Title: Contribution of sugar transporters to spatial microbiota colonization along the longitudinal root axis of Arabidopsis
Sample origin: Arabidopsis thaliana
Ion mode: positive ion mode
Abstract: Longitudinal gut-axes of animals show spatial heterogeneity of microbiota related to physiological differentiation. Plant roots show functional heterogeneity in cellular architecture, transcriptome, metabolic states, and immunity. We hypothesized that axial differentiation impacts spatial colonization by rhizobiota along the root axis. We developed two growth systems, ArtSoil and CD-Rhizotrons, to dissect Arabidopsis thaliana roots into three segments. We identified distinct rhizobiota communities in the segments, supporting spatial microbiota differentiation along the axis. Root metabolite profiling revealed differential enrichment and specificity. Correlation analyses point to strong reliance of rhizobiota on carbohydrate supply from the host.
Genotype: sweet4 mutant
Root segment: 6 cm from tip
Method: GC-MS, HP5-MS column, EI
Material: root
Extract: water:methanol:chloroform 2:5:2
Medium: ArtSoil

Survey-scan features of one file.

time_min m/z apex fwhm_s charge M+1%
6.30 132.0 7.2e3 2 - -
6.30 129.0 3.7e3 1 - -
6.30 145.0 2.5e3 1 - -
6.33 105.0 4.4e3 2 - -
6.35 133.0 9.9e3 2 - -
6.36 177.0 1.5e4 1 1 17
6.36 205.1 1.2e4 1 1 19
6.36 161.0 6.4e3 1 1 21
6.36 81.0 2.6e3 2 - -
6.36 191.0 2.3e3 3 - -
6.37 207.0 1.1e4 2 1 24
6.37 281.0 4.0e3 2 1 33
6.37 193.0 3.1e3 2 - -
6.37 237.0 2.3e3 2 - -
6.39 146.0 2.6e3 3 - -
6.42 173.1 3.8e3 2 1 17
6.44 129.0 3.3e3 2 - -
6.44 201.1 1.1e4 1 1 18
6.44 160.0 5.4e3 1 1 18
6.44 83.1 3.7e3 2 - -
6.44 98.1 3.4e3 2 - -
6.44 144.0 3.4e3 2 - -
6.45 145.0 5.7e3 1 - -
6.45 117.0 5.5e3 2 - -
6.49 154.0 7.5e3 1 1 14
6.51 170.0 5.8e3 1 1 15
6.51 120.0 2.2e3 2 - -
6.51 217.0 7.1e3 1 1 18
6.51 102.0 3.5e3 2 - -
6.56 154.0 1.4e4 1 - -
6.56 173.0 3.2e3 1 - -
6.56 155.0 3.0e3 2 - -
6.61 198.0 2.5e3 1 - -
6.61 83.1 1.6e4 2 - -
6.61 117.0 1.1e4 2 - -
6.61 145.1 1.0e4 2 - -
6.61 159.1 9.8e3 1 - -
6.61 129.0 7.8e3 2 - -
6.61 115.0 6.3e3 1 - -
6.61 143.0 5.6e3 2 - -
6.61 160.1 4.4e3 2 - -
6.61 111.0 4.2e3 2 - -
6.61 109.0 4.0e3 2 - -
6.61 146.1 3.5e3 2 - -
6.61 67.0 3.3e3 2 - -
6.61 173.1 3.1e3 1 - -
6.61 187.1 5.4e3 2 - -
6.61 144.0 2.2e3 2 - -
6.62 113.1 1.0e4 2 1 16
6.62 70.0 9.4e3 2 - -
6.62 84.1 7.4e3 2 - -
6.62 99.1 3.4e3 2 - -
6.62 112.1 2.6e3 2 - -
6.62 85.1 1.5e4 1 - -
6.62 98.0 2.2e3 2 - -
6.64 105.0 1.6e4 2 - -
6.64 136.0 7.3e3 2 1 14
6.66 151.9 2.3e3 1 - -
6.66 244.0 9.9e3 1 1 17
6.66 151.0 5.3e3 1 - -
6.66 274.0 1.8e3 1 1 27
6.67 61.0 2.8e3 3 - -
6.67 112.1 3.2e3 1 - -
6.67 89.0 3.0e3 2 - -
6.67 98.1 2.0e3 2 - -
6.68 190.1 1.2e4 1 - -
6.68 100.0 6.8e3 2 - -
6.68 218.1 6.4e3 1 1 19
6.68 191.0 3.8e3 2 - -
6.68 94.0 3.4e3 1 - -
6.68 128.0 3.2e3 2 - -
6.68 84.0 2.9e3 2 - -
6.68 101.2 2.6e3 2 - -
6.68 114.0 2.1e3 1 - -
6.68 71.1 9.7e3 2 - -
6.68 133.0 5.5e3 3 - -
6.68 86.0 3.0e3 2 - -
6.68 101.9 2.4e3 2 - -
6.68 113.0 2.2e3 2 - -
6.69 85.1 6.7e3 2 - -
6.69 204.1 4.2e3 1 1 23
6.74 217.0 1.9e3 2 - -
6.76 71.1 4.4e3 3 - -
6.77 85.1 2.8e3 3 - -
6.78 155.0 2.6e3 2 - -
6.85 240.0 9.4e3 1 1 17
6.85 225.0 9.4e3 2 - -
6.85 332.1 5.9e3 1 1 24
6.85 278.1 5.4e3 1 1 24
6.85 221.1 4.7e3 2 - -
6.85 205.0 4.4e3 2 1 24
6.85 88.0 4.2e3 2 - -
6.85 226.0 2.7e3 1 - -
6.86 155.0 9.4e3 2 1 18
6.86 103.1 8.7e3 2 - -
6.86 105.0 6.1e3 2 - -
6.86 104.0 2.8e3 2 - -
6.86 151.0 1.8e3 2 - -
6.86 204.0 5.9e3 1 - -
6.86 176.1 3.7e3 1 - -
